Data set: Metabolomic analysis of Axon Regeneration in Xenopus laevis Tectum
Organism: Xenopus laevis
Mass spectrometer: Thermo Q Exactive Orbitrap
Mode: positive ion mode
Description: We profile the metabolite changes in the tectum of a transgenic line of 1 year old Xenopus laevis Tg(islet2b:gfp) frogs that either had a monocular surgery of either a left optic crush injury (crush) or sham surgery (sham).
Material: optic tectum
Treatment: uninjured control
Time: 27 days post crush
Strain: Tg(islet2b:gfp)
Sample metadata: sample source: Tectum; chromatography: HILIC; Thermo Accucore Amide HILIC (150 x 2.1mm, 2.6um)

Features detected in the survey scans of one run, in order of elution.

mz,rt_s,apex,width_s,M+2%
150.1274,765,2.2e5,5,-
368.4240,765,2.2e5,5,-
242.2835,765,2.1e5,7,-
169.1695,765,2.1e5,3,-
199.0007,765,2.1e5,5,-
152.0815,765,2.1e5,4,-
294.2785,765,2.1e5,3,-
321.1303,765,2.1e5,5,-
272.2941,765,2.0e5,5,-
242.9249,765,2.0e5,4,-
141.1383,765,2.0e5,4,-
81.9883,765,2.0e5,5,-
393.2083,765,2.0e5,4,-
193.1810,765,2.0e5,3,-
509.2864,765,2.0e5,3,-
365.1562,765,1.9e5,4,-
409.1823,765,1.9e5,5,-
169.1598,765,1.9e5,5,-
86.0968,770,6.5e5,3,-
273.1663,770,2.8e5,5,-
83.0608,770,2.1e5,4,-
88.1124,770,2.1e5,4,-
113.1072,775,4.3e5,3,-
167.1536,775,4.2e5,3,-
87.0920,775,2.1e5,3,-
282.3146,776,1.5e6,3,4
203.1749,776,1.4e6,3,-
304.2988,776,1.3e6,3,-
279.0924,776,1.2e6,3,-
352.1813,776,1.2e6,3,-
79.9902,776,1.2e6,3,-
273.1663,776,1.1e6,3,-
146.1172,776,9.1e5,3,-
300.3251,776,8.7e5,3,-
256.2990,776,8.3e5,3,-
324.1501,776,7.9e5,3,-
126.1275,776,7.2e5,3,-
313.1975,776,6.1e5,3,-
118.1226,776,5.3e5,3,-
217.1040,776,5.1e5,3,-
100.1123,776,5.0e5,4,-
103.0949,776,4.8e5,3,-
144.9818,776,4.5e5,4,39
296.2938,776,4.4e5,3,-
215.1248,776,4.1e5,3,-
111.0917,776,4.1e5,3,-
337.1452,776,3.9e5,3,-
360.3612,776,3.9e5,3,-
196.2054,776,3.6e5,3,-
116.1070,776,3.6e5,3,-
119.1178,776,3.5e5,3,-
205.1905,776,3.4e5,4,-
263.0880,776,3.4e5,3,-
130.1588,776,3.3e5,3,-
155.1440,776,3.3e5,3,-
353.1441,776,3.2e5,3,-
296.2422,776,3.2e5,3,-
308.2421,776,3.1e5,3,-
182.1898,776,3.0e5,4,-
95.0606,776,2.9e5,3,-
255.1558,776,2.8e5,3,-
305.1561,776,2.7e5,3,-
132.1016,776,2.7e5,3,-
312.2886,776,2.7e5,3,-
250.2005,776,2.6e5,3,-
153.1382,776,2.6e5,4,-
620.4348,776,2.6e5,3,-
261.1300,776,2.5e5,3,-
123.0790,776,2.5e5,4,-
81.0452,776,2.5e5,3,-
240.1797,776,2.4e5,3,-
346.3093,776,2.3e5,3,-
576.4087,776,2.3e5,3,-
97.0763,776,2.1e5,3,-
336.2733,776,2.1e5,3,-
532.3828,776,2.0e5,3,-
125.1071,776,2.0e5,3,-
158.1535,776,2.0e5,3,-
222.1693,776,2.0e5,3,-
318.2911,776,1.9e5,3,37
330.3143,776,1.8e5,3,-
105.0424,780,1.6e6,4,-
102.0915,786,8.7e5,3,-
86.0968,786,7.6e5,3,-
105.0424,786,6.6e5,3,-
273.1664,786,5.6e5,3,-
279.0925,786,5.6e5,3,-
352.1814,786,5.1e5,3,-
324.1502,786,2.7e5,3,-
217.1041,786,2.2e5,3,-
333.3334,786,2.1e5,3,-
263.0881,786,1.9e5,3,-
88.1125,787,5.0e5,6,-
282.3148,790,1.7e6,4,6
167.1539,790,1.6e6,4,7
304.2990,790,1.5e6,4,3
146.1172,790,1.4e6,4,3
273.1665,790,1.2e6,4,-
279.0926,790,1.2e6,4,-
126.1276,790,1.2e6,4,-
